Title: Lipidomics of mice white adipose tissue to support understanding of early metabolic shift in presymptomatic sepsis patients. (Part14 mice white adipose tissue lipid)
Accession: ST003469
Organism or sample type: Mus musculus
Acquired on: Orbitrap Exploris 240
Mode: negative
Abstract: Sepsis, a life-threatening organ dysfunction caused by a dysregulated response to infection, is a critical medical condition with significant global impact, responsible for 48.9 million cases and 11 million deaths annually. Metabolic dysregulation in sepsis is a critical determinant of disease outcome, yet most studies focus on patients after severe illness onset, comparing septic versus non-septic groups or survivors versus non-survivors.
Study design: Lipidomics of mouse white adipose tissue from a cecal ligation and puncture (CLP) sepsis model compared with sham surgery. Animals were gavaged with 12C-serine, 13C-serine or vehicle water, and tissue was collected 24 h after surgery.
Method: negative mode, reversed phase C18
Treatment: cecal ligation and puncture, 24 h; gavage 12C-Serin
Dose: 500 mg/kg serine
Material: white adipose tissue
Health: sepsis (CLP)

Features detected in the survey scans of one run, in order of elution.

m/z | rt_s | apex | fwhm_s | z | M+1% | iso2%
232.764 | 173 | 2.9e5 | 33 | - | - | -
234.761 | 173 | 1.7e5 | 27 | - | - | -
769.995 | 175 | 8.8e5 | 8 | - | - | -
740.012 | 175 | 7.0e5 | 8 | 1 | 40 | -
732.023 | 175 | 4.5e5 | 8 | 1 | 56 | -
769.129 | 175 | 3.5e5 | 8 | - | - | -
743.052 | 175 | 3.4e5 | 8 | - | - | -
770.129 | 175 | 3.4e5 | 7 | - | - | -
750.042 | 175 | 3.0e5 | 8 | - | - | -
753.082 | 175 | 2.6e5 | 9 | - | - | -
757.075 | 175 | 1.0e6 | 9 | 1 | 41 | -
771.992 | 175 | 1.0e6 | 8 | - | - | -
773.990 | 175 | 5.9e5 | 8 | 1 | 50 | 37
795.032 | 175 | 5.8e5 | 8 | - | - | -
775.105 | 175 | 5.1e5 | 7 | - | - | -
822.063 | 175 | 3.3e5 | 7 | - | - | -
777.103 | 175 | 3.2e5 | 7 | - | - | -
638.834 | 175 | 1.8e5 | 7 | - | - | -
742.135 | 175 | 1.6e5 | 7 | - | - | -
761.029 | 175 | 1.4e5 | 9 | - | - | -
203.087 | 176 | 1.3e6 | 5 | - | - | -
203.074 | 176 | 7.1e5 | 5 | - | - | -
804.058 | 176 | 6.2e5 | 8 | - | - | -
796.028 | 176 | 5.7e5 | 9 | 1 | 61 | -
699.049 | 176 | 4.4e5 | 5 | 1 | 60 | 67
699.124 | 176 | 4.4e5 | 7 | - | - | -
823.064 | 176 | 3.7e5 | 6 | 1 | 65 | -
201.071 | 176 | 3.3e5 | 5 | - | - | -
689.138 | 176 | 2.5e5 | 6 | - | - | -
767.053 | 176 | 2.3e5 | 9 | 1 | 70 | -
299.043 | 177 | 1.2e6 | 5 | 1 | 11 | -
635.150 | 177 | 1.1e6 | 5 | - | - | -
224.027 | 177 | 1.0e6 | 4 | - | - | -
225.025 | 177 | 8.8e5 | 5 | - | - | -
636.151 | 177 | 7.3e5 | 5 | 1 | 47 | -
680.158 | 177 | 5.3e5 | 5 | - | - | -
709.078 | 177 | 5.2e5 | 6 | - | - | -
433.102 | 177 | 4.2e5 | 5 | - | - | -
738.081 | 177 | 4.0e5 | 5 | 1 | 76 | 44
359.083 | 177 | 3.9e5 | 5 | - | - | -
710.079 | 177 | 3.8e5 | 5 | - | - | -
752.081 | 177 | 3.8e5 | 7 | - | - | -
793.110 | 177 | 3.7e5 | 7 | 1 | 79 | 69
697.127 | 177 | 3.4e5 | 8 | - | - | -
767.154 | 177 | 3.3e5 | 7 | - | - | -
255.770 | 177 | 3.1e5 | 7 | - | - | -
691.136 | 177 | 2.8e5 | 7 | - | - | -
502.859 | 177 | 2.4e5 | 10 | - | - | -
634.153 | 177 | 2.3e5 | 3 | - | - | -
1307.207 | 177 | 2.3e5 | 7 | - | - | -
690.138 | 177 | 2.2e5 | 5 | - | - | -
781.032 | 177 | 1.5e5 | 7 | - | - | -
701.119 | 177 | 1.5e5 | 6 | - | - | -
771.128 | 177 | 1.4e5 | 8 | - | - | -
317.071 | 177 | 5.4e5 | 4 | - | - | -
672.149 | 177 | 3.3e5 | 6 | - | - | -
812.034 | 177 | 2.8e5 | 8 | - | - | -
884.033 | 177 | 2.4e5 | 3 | - | - | -
285.065 | 177 | 2.3e5 | 3 | - | - | -
731.066 | 177 | 2.1e5 | 5 | - | - | -
227.495 | 177 | 1.7e5 | 7 | - | - | -
1270.231 | 178 | 4.1e5 | 5 | 1 | 97 | -
805.059 | 178 | 3.7e5 | 7 | 1 | 80 | -
776.105 | 178 | 3.4e5 | 7 | - | - | -
751.041 | 178 | 1.7e5 | 4 | - | - | -
716.157 | 178 | 1.7e5 | 5 | - | - | -
234.761 | 178 | 1.7e5 | 5 | - | - | -
586.821 | 178 | 1.4e5 | 5 | - | - | -
1314.198 | 178 | 8.6e5 | 7 | 1 | 45 | -
772.992 | 178 | 5.8e5 | 8 | - | - | -
742.052 | 178 | 4.9e5 | 8 | - | - | -
798.026 | 178 | 2.4e5 | 8 | - | - | -
794.030 | 179 | 7.8e5 | 8 | - | - | -
770.996 | 179 | 5.8e5 | 8 | - | - | -
757.026 | 179 | 4.8e5 | 8 | 1 | 64 | 83
747.115 | 179 | 4.3e5 | 7 | - | - | -
741.135 | 179 | 3.0e5 | 7 | - | - | -
814.033 | 179 | 2.2e5 | 7 | - | - | -
698.128 | 179 | 1.9e5 | 7 | - | - | -
700.125 | 180 | 2.2e5 | 7 | - | - | -
279.233 | 180 | 1.6e5 | 5 | - | - | -
743.135 | 180 | 1.5e5 | 4 | - | - | -
954.282 | 181 | 5.0e5 | 3 | 1 | 71 | 91
964.309 | 181 | 3.6e5 | 2 | - | - | -
965.312 | 181 | 3.6e5 | 3 | 1 | 52 | -
935.357 | 181 | 2.8e5 | 3 | 1 | 66 | 53
518.142 | 182 | 8.6e5 | 4 | 1 | 23 | 94
745.116 | 182 | 7.0e5 | 7 | 1 | 70 | -
384.161 | 182 | 4.3e5 | 7 | - | - | -
570.210 | 182 | 2.7e5 | 4 | - | - | -
522.136 | 182 | 2.7e5 | 3 | - | - | -
505.172 | 182 | 2.7e5 | 3 | - | - | -
631.077 | 182 | 2.0e5 | 8 | - | - | -
560.182 | 182 | 1.7e5 | 3 | - | - | -
632.079 | 182 | 1.5e5 | 5 | - | - | -
473.270 | 182 | 1.1e6 | 4 | 1 | 26 | -
505.051 | 182 | 5.9e5 | 5 | 1 | 48 | 29
486.159 | 182 | 4.9e5 | 4 | 1 | 25 | -
791.123 | 182 | 3.5e5 | 3 | 1 | 53 | 55
480.170 | 182 | 3.1e5 | 3 | 1 | 22 | -
434.872 | 182 | 1.8e5 | 52 | - | - | -
457.298 | 182 | 1.7e5 | 4 | - | - | -
445.275 | 183 | 4.7e5 | 3 | 1 | 26 | -
393.277 | 183 | 3.7e5 | 3 | - | - | -
507.121 | 183 | 3.6e5 | 26 | 1 | 34 | -
723.595 | 183 | 2.6e5 | 3 | - | - | -
431.032 | 183 | 2.5e5 | 5 | 1 | 30 | -
293.179 | 183 | 1.5e5 | 5 | - | - | -
395.274 | 183 | 1.4e5 | 3 | - | - | -
426.103 | 184 | 1.2e6 | 4 | 1 | 24 | 62
420.068 | 184 | 8.2e5 | 5 | 1 | 20 | 12
421.226 | 184 | 7.5e5 | 5 | 1 | 21 | -
355.158 | 184 | 6.8e5 | 5 | 1 | 29 | -
594.395 | 184 | 5.5e5 | 4 | 1 | 46 | 13
297.153 | 184 | 5.3e5 | 5 | - | - | -
374.132 | 184 | 5.2e5 | 5 | 1 | 18 | 36
215.868 | 184 | 4.7e5 | 6 | - | - | -
440.155 | 184 | 4.5e5 | 4 | 1 | 26 | 63
476.085 | 184 | 4.3e5 | 5 | 1 | 27 | 71
219.892 | 184 | 4.3e5 | 5 | - | - | -
221.889 | 184 | 4.1e5 | 5 | - | - | -
219.845 | 184 | 4.1e5 | 8 | - | - | -
417.207 | 184 | 3.9e5 | 4 | 1 | 24 | -
446.161 | 184 | 3.7e5 | 4 | 1 | 25 | -
265.148 | 184 | 3.4e5 | 4 | - | - | -
436.132 | 184 | 3.3e5 | 4 | 1 | 27 | 32
229.921 | 184 | 3.3e5 | 6 | - | - | -
221.025 | 184 | 3.1e5 | 15 | - | - | -
221.842 | 184 | 3.1e5 | 7 | - | - | -
467.190 | 184 | 3.1e5 | 5 | 1 | 25 | -
239.949 | 184 | 2.8e5 | 6 | - | - | -
636.337 | 184 | 2.7e5 | 4 | - | - | -
277.184 | 184 | 2.5e5 | 5 | - | - | -
627.442 | 184 | 2.5e5 | 3 | 1 | 36 | -
217.866 | 184 | 2.5e5 | 7 | - | - | -
231.918 | 184 | 2.4e5 | 5 | - | - | -
610.390 | 184 | 2.1e5 | 4 | 1 | 46 | -
365.884 | 184 | 2.0e5 | 11 | - | - | -
309.174 | 184 | 2.0e5 | 3 | - | - | -
677.424 | 184 | 2.0e5 | 3 | - | - | -
656.395 | 184 | 1.9e5 | 3 | 1 | 36 | -
638.335 | 184 | 1.9e5 | 3 | - | - | -
576.119 | 184 | 1.7e5 | 5 | - | - | -
712.372 | 184 | 1.7e5 | 4 | - | - | -
450.184 | 184 | 1.7e5 | 3 | - | - | -
714.369 | 184 | 1.6e5 | 3 | - | - | -
255.822 | 184 | 1.5e5 | 5 | - | - | -
255.233 | 184 | 3.7e5 | 5 | 1 | 27 | -
225.897 | 184 | 2.9e5 | 7 | - | - | -
389.212 | 184 | 1.7e5 | 4 | - | - | -
523.061 | 185 | 1.6e5 | 3 | - | - | -
207.837 | 186 | 3.0e5 | 7 | - | - | -
738.014 | 186 | 2.6e5 | 3 | - | - | -
205.840 | 186 | 2.4e5 | 11 | - | - | -
744.047 | 187 | 1.2e6 | 3 | 1 | 56 | 67
734.019 | 187 | 6.5e5 | 3 | 1 | 60 | 102
755.076 | 187 | 4.5e5 | 3 | 1 | 61 | -
210.950 | 187 | 3.1e5 | 11 | - | - | -
493.241 | 187 | 2.1e5 | 3 | - | - | -
709.095 | 187 | 1.6e5 | 2 | - | - | -
740.021 | 187 | 1.6e5 | 3 | - | - | -
519.146 | 188 | 5.6e5 | 3 | - | - | -
655.068 | 188 | 8.0e5 | 3 | 1 | 65 | 48
486.159 | 188 | 4.3e5 | 3 | - | - | -
701.073 | 188 | 1.4e5 | 3 | 1 | 59 | 57
249.978 | 189 | 1.1e6 | 5 | - | - | -
570.211 | 189 | 6.4e5 | 6 | 1 | 37 | -
717.105 | 189 | 5.5e5 | 5 | 1 | 66 | 46
632.181 | 189 | 5.2e5 | 5 | 1 | 29 | -
959.448 | 189 | 3.5e5 | 3 | - | - | -
535.181 | 189 | 3.2e5 | 2 | - | - | -
352.854 | 189 | 2.7e5 | 2 | - | - | -
462.117 | 189 | 2.0e5 | 26 | - | - | -
235.926 | 190 | 7.5e5 | 8 | - | - | -
440.889 | 190 | 5.0e5 | 8 | - | - | -
343.995 | 190 | 2.3e5 | 5 | - | - | -
772.454 | 190 | 2.0e5 | 4 | - | - | -
205.988 | 190 | 2.0e5 | 4 | - | - | -
821.115 | 190 | 1.8e5 | 4 | - | - | -
456.862 | 190 | 1.6e5 | 7 | - | - | -
277.184 | 190 | 1.1e6 | 4 | 1 | 16 | -
265.148 | 190 | 1.1e6 | 5 | 1 | 13 | -
841.489 | 190 | 9.7e5 | 3 | 1 | 75 | 108
293.179 | 190 | 7.5e5 | 4 | - | - | -
840.488 | 190 | 7.2e5 | 3 | - | - | -
403.306 | 190 | 7.0e5 | 3 | 1 | 24 | -
242.943 | 190 | 6.8e5 | 15 | - | - | -
790.585 | 190 | 6.2e5 | 3 | - | - | -
837.490 | 190 | 5.7e5 | 3 | 1 | 42 | 69
780.520 | 190 | 5.6e5 | 3 | - | - | -
731.065 | 190 | 5.5e5 | 4 | 1 | 67 | 56
305.216 | 190 | 5.4e5 | 5 | - | - | -
1470.182 | 190 | 5.4e5 | 3 | 1 | 85 | 46
288.936 | 190 | 4.7e5 | 14 | 1 | 14 | 18
639.557 | 190 | 4.5e5 | 3 | 1 | 59 | -
445.275 | 190 | 4.3e5 | 6 | 1 | 25 | 15
523.252 | 190 | 3.9e5 | 5 | 1 | 27 | -
353.200 | 190 | 3.8e5 | 4 | 1 | 23 | -
372.901 | 190 | 3.7e5 | 8 | - | - | -
700.168 | 190 | 3.7e5 | 5 | 1 | 38 | -
457.297 | 190 | 3.6e5 | 6 | 1 | 30 | -
739.566 | 190 | 3.6e5 | 4 | 1 | 53 | -
378.918 | 190 | 3.6e5 | 5 | - | - | -
320.886 | 190 | 3.4e5 | 6 | - | - | -
1081.904 | 190 | 3.2e5 | 3 | 1 | 70 | -
310.931 | 190 | 3.2e5 | 7 | - | - | -
337.205 | 190 | 3.2e5 | 5 | - | - | -
231.932 | 190 | 3.1e5 | 4 | - | - | -
868.431 | 190 | 2.8e5 | 5 | 1 | 53 | -
248.900 | 190 | 2.7e5 | 7 | - | - | -
936.419 | 190 | 2.4e5 | 5 | 1 | 69 | -
1469.183 | 190 | 2.1e5 | 3 | - | - | -
508.876 | 190 | 2.0e5 | 14 | - | - | -
693.112 | 190 | 1.8e5 | 5 | - | - | -
768.156 | 190 | 1.8e5 | 7 | - | - | -
625.166 | 190 | 1.8e5 | 4 | - | - | -
319.231 | 190 | 1.7e5 | 5 | - | - | -
500.228 | 190 | 1.7e5 | 4 | - | - | -
822.117 | 190 | 1.7e5 | 3 | 1 | 74 | -
440.223 | 190 | 1.7e5 | 4 | - | - | -
427.178 | 190 | 1.5e5 | 4 | - | - | -
446.845 | 190 | 1.5e5 | 5 | - | - | -
322.887 | 190 | 1.4e5 | 7 | - | - | -
447.063 | 190 | 1.4e5 | 12 | - | - | -
291.200 | 191 | 8.0e5 | 5 | 1 | 16 | -
472.176 | 191 | 6.1e5 | 5 | 1 | 36 | -
309.174 | 191 | 5.4e5 | 5 | - | - | -
609.151 | 191 | 4.6e5 | 4 | 1 | 28 | -
677.138 | 191 | 3.6e5 | 5 | 1 | 35 | -
738.473 | 191 | 3.3e5 | 5 | 1 | 46 | -
541.165 | 191 | 2.7e5 | 5 | - | - | -
397.226 | 191 | 2.6e5 | 5 | - | - | -
381.231 | 191 | 2.6e5 | 4 | - | - | -
806.462 | 191 | 2.2e5 | 4 | 1 | 56 | -
429.179 | 191 | 2.0e5 | 4 | - | - | -
625.124 | 191 | 1.9e5 | 4 | - | - | -
913.389 | 191 | 1.7e5 | 3 | 1 | 60 | -
540.164 | 191 | 1.6e5 | 5 | - | - | -
522.194 | 191 | 1.6e5 | 7 | - | - | -
316.887 | 191 | 1.4e5 | 6 | - | - | -
299.026 | 192 | 5.2e5 | 7 | 1 | 22 | 15
371.066 | 192 | 4.1e5 | 8 | 1 | 36 | 17
709.520 | 192 | 3.8e5 | 5 | 1 | 34 | -
443.223 | 192 | 2.9e5 | 7 | 1 | 27 | -
417.112 | 192 | 2.5e5 | 5 | - | - | -
541.257 | 192 | 2.5e5 | 6 | 1 | 31 | -
781.556 | 192 | 2.0e5 | 5 | 1 | 74 | 60
415.115 | 192 | 1.9e5 | 5 | - | - | -
419.110 | 192 | 1.7e5 | 5 | - | - | -
602.134 | 192 | 1.6e5 | 5 | - | - | -
377.272 | 192 | 1.6e5 | 7 | - | - | -
808.572 | 192 | 1.3e6 | 6 | 1 | 48 | 16
597.079 | 192 | 5.7e5 | 5 | 1 | 51 | 37
859.458 | 192 | 2.9e5 | 6 | 1 | 58 | 68
857.462 | 192 | 2.1e5 | 3 | - | - | -
858.463 | 192 | 2.0e5 | 3 | - | - | -
777.071 | 192 | 1.5e5 | 3 | - | - | -
455.318 | 192 | 1.4e5 | 6 | - | - | -
442.090 | 193 | 8.8e5 | 5 | 1 | 22 | 107
486.159 | 193 | 4.8e5 | 3 | - | - | -
480.170 | 193 | 3.7e5 | 3 | - | - | -
452.119 | 193 | 3.6e5 | 4 | - | - | -
454.116 | 193 | 2.1e5 | 5 | - | - | -
400.147 | 193 | 2.0e5 | 3 | - | - | -
502.101 | 193 | 1.5e5 | 3 | - | - | -
491.359 | 193 | 1.5e5 | 7 | - | - | -
466.171 | 193 | 1.4e5 | 3 | - | - | -
224.027 | 194 | 2.9e5 | 4 | - | - | -
519.103 | 194 | 2.3e5 | 5 | - | - | -
410.176 | 194 | 2.3e5 | 5 | - | - | -
669.120 | 194 | 1.9e5 | 7 | - | - | -
522.135 | 194 | 6.6e5 | 4 | 1 | 20 | -
665.137 | 195 | 7.4e5 | 3 | - | - | -
463.095 | 195 | 7.3e5 | 4 | 1 | 38 | 31
593.122 | 195 | 7.0e5 | 4 | 1 | 47 | -
684.057 | 195 | 6.2e5 | 5 | 1 | 49 | -
670.118 | 195 | 2.5e5 | 6 | - | - | -
637.130 | 195 | 2.2e5 | 5 | - | - | -
1223.272 | 195 | 9.3e5 | 3 | 1 | 112 | -
747.027 | 195 | 4.1e5 | 3 | - | - | -
203.074 | 195 | 3.4e5 | 5 | - | - | -
589.070 | 195 | 3.1e5 | 3 | - | - | -
699.108 | 195 | 3.0e5 | 3 | - | - | -
1228.271 | 195 | 2.5e5 | 3 | - | - | -
639.128 | 195 | 1.8e5 | 3 | - | - | -
463.113 | 195 | 1.5e5 | 19 | - | - | -
203.087 | 196 | 9.6e5 | 5 | - | - | -
598.130 | 196 | 9.2e5 | 5 | 1 | 54 | 35
737.992 | 196 | 8.5e5 | 3 | 1 | 52 | -
1202.188 | 196 | 6.0e5 | 3 | 1 | 62 | -
1200.192 | 196 | 5.1e5 | 3 | 1 | 68 | -
916.307 | 196 | 2.9e5 | 5 | 1 | 54 | -
887.354 | 196 | 2.7e5 | 3 | 1 | 65 | 54
201.071 | 196 | 2.7e5 | 4 | - | - | -
227.494 | 196 | 1.7e5 | 5 | - | - | -
1125.189 | 197 | 1.1e6 | 3 | 1 | 111 | 66
575.107 | 197 | 1.0e6 | 4 | 1 | 35 | -
1124.187 | 197 | 9.9e5 | 3 | - | - | -
668.033 | 197 | 8.8e5 | 4 | 1 | 58 | -
607.137 | 197 | 8.1e5 | 4 | 1 | 58 | 41
678.061 | 197 | 5.5e5 | 4 | - | - | -
720.010 | 197 | 5.2e5 | 5 | 1 | 60 | 82
658.005 | 197 | 5.1e5 | 3 | 1 | 55 | -
693.034 | 197 | 4.7e5 | 5 | 1 | 49 | -
491.090 | 197 | 4.2e5 | 5 | - | - | -
683.008 | 197 | 4.0e5 | 3 | 1 | 36 | 78
679.063 | 197 | 3.9e5 | 4 | - | - | -
695.111 | 197 | 3.6e5 | 3 | 1 | 40 | 47
623.109 | 197 | 3.6e5 | 3 | 1 | 51 | 75
625.030 | 197 | 3.1e5 | 4 | - | - | -
694.109 | 197 | 2.9e5 | 3 | - | - | -
701.084 | 197 | 2.4e5 | 3 | - | - | -
635.059 | 197 | 1.6e5 | 3 | - | - | -
649.130 | 197 | 1.1e6 | 5 | - | - | -
748.046 | 197 | 5.1e5 | 4 | 1 | 40 | 37
730.040 | 197 | 5.1e5 | 3 | 1 | 70 | 39
906.279 | 197 | 4.5e5 | 4 | 1 | 84 | 75
850.057 | 197 | 3.0e5 | 4 | - | - | -
697.047 | 197 | 2.6e5 | 4 | - | - | -
606.140 | 197 | 2.5e5 | 4 | - | - | -
645.131 | 197 | 2.5e5 | 7 | 1 | 57 | -
849.060 | 197 | 2.1e5 | 5 | - | - | -
627.028 | 197 | 2.0e5 | 4 | - | - | -
1198.204 | 197 | 1.9e5 | 4 | 1 | 87 | -
739.016 | 198 | 3.3e5 | 3 | 1 | 49 | -
848.058 | 198 | 2.4e5 | 6 | - | - | -
744.047 | 199 | 1.2e6 | 6 | 1 | 64 | 71
736.016 | 199 | 8.9e5 | 3 | 1 | 57 | 45
754.075 | 199 | 5.6e5 | 6 | 1 | 51 | 39
735.019 | 199 | 5.4e5 | 4 | - | - | -
880.011 | 199 | 1.5e5 | 3 | - | - | -
745.116 | 200 | 4.0e5 | 5 | - | - | -
746.116 | 200 | 3.1e5 | 5 | 1 | 76 | 30
493.242 | 200 | 2.9e5 | 12 | - | - | -
655.068 | 200 | 2.2e5 | 4 | - | - | -
656.069 | 200 | 1.6e5 | 4 | - | - | -
255.822 | 200 | 1.5e5 | 11 | - | - | -
656.159 | 200 | 1.5e5 | 13 | - | - | -
418.071 | 200 | 1.4e5 | 8 | - | - | -
641.107 | 201 | 1.1e6 | 3 | 1 | 61 | 43
821.115 | 201 | 7.9e5 | 3 | 1 | 78 | 60
221.842 | 201 | 5.0e5 | 9 | - | - | -
803.105 | 201 | 4.7e5 | 3 | 1 | 69 | 63
205.840 | 201 | 4.5e5 | 10 | - | - | -
468.106 | 201 | 2.8e5 | 3 | - | - | -
502.138 | 201 | 2.7e5 | 9 | 1 | 28 | 50
470.102 | 201 | 2.6e5 | 3 | - | - | -
217.866 | 201 | 2.4e5 | 25 | - | - | -
229.921 | 201 | 2.2e5 | 12 | - | - | -
956.010 | 201 | 1.8e5 | 5 | 1 | 88 | 86
221.889 | 201 | 1.6e5 | 9 | - | - | -
231.917 | 201 | 1.6e5 | 25 | - | - | -
257.819 | 201 | 1.6e5 | 25 | - | - | -
505.051 | 201 | 1.4e5 | 4 | - | - | -
512.166 | 201 | 1.4e5 | 13 | 1 | 40 | 35
785.092 | 201 | 1.2e6 | 3 | 1 | 65 | -
219.845 | 201 | 6.9e5 | 10 | - | - | -
256.955 | 201 | 4.1e5 | 28 | - | - | -
215.868 | 201 | 3.9e5 | 11 | - | - | -
707.076 | 201 | 3.5e5 | 3 | 1 | 68 | 85
935.108 | 201 | 2.8e5 | 5 | 1 | 76 | 58
299.002 | 201 | 2.0e5 | 29 | - | - | -
239.949 | 201 | 1.8e5 | 11 | - | - | -
219.892 | 201 | 1.7e5 | 8 | - | - | -
229.874 | 201 | 1.7e5 | 13 | - | - | -
757.074 | 201 | 1.6e5 | 5 | 1 | 36 | -
523.059 | 201 | 1.4e5 | 2 | - | - | -
797.962 | 202 | 8.2e5 | 3 | 1 | 50 | 40
805.992 | 202 | 7.9e5 | 3 | 1 | 56 | 77
795.964 | 202 | 6.9e5 | 3 | 1 | 62 | -
787.068 | 202 | 5.5e5 | 4 | 1 | 62 | 66
210.950 | 202 | 4.6e5 | 11 | - | - | -
734.099 | 202 | 2.2e5 | 3 | 1 | 55 | 63
833.073 | 202 | 2.0e5 | 3 | 1 | 60 | 53
816.021 | 202 | 1.9e5 | 4 | - | - | -
817.023 | 202 | 1.7e5 | 3 | 1 | 55 | 40
841.969 | 202 | 1.5e5 | 3 | 1 | 67 | 96
691.971 | 203 | 1.4e5 | 6 | 1 | 38 | -
621.111 | 206 | 1.1e6 | 3 | 1 | 40 | 27
630.007 | 206 | 7.5e5 | 3 | 1 | 42 | 88
640.036 | 206 | 6.7e5 | 4 | 1 | 43 | 59
634.002 | 206 | 2.1e5 | 3 | 1 | 34 | -
650.065 | 206 | 2.0e5 | 3 | - | - | -
621.975 | 206 | 1.4e5 | 3 | - | - | -
734.017 | 207 | 1.1e6 | 4 | 1 | 66 | -
755.077 | 207 | 4.2e5 | 3 | - | - | -
770.107 | 207 | 2.5e5 | 5 | - | - | -
645.130 | 207 | 2.2e5 | 4 | 1 | 46 | -
771.974 | 207 | 2.0e5 | 5 | 1 | 54 | -
365.884 | 207 | 1.7e5 | 26 | - | - | -
203.087 | 208 | 8.5e5 | 3 | - | - | -
589.070 | 208 | 6.0e5 | 4 | - | - | -
297.047 | 208 | 5.9e5 | 3 | - | - | -
590.071 | 208 | 3.9e5 | 3 | 1 | 53 | -
1274.195 | 208 | 3.8e5 | 3 | 1 | 106 | -
1223.271 | 208 | 3.8e5 | 3 | 1 | 99 | -
796.009 | 208 | 3.4e5 | 5 | 1 | 65 | 80
203.074 | 208 | 3.3e5 | 4 | - | - | -
702.023 | 208 | 3.0e5 | 4 | - | - | -
683.135 | 208 | 2.9e5 | 5 | - | - | -
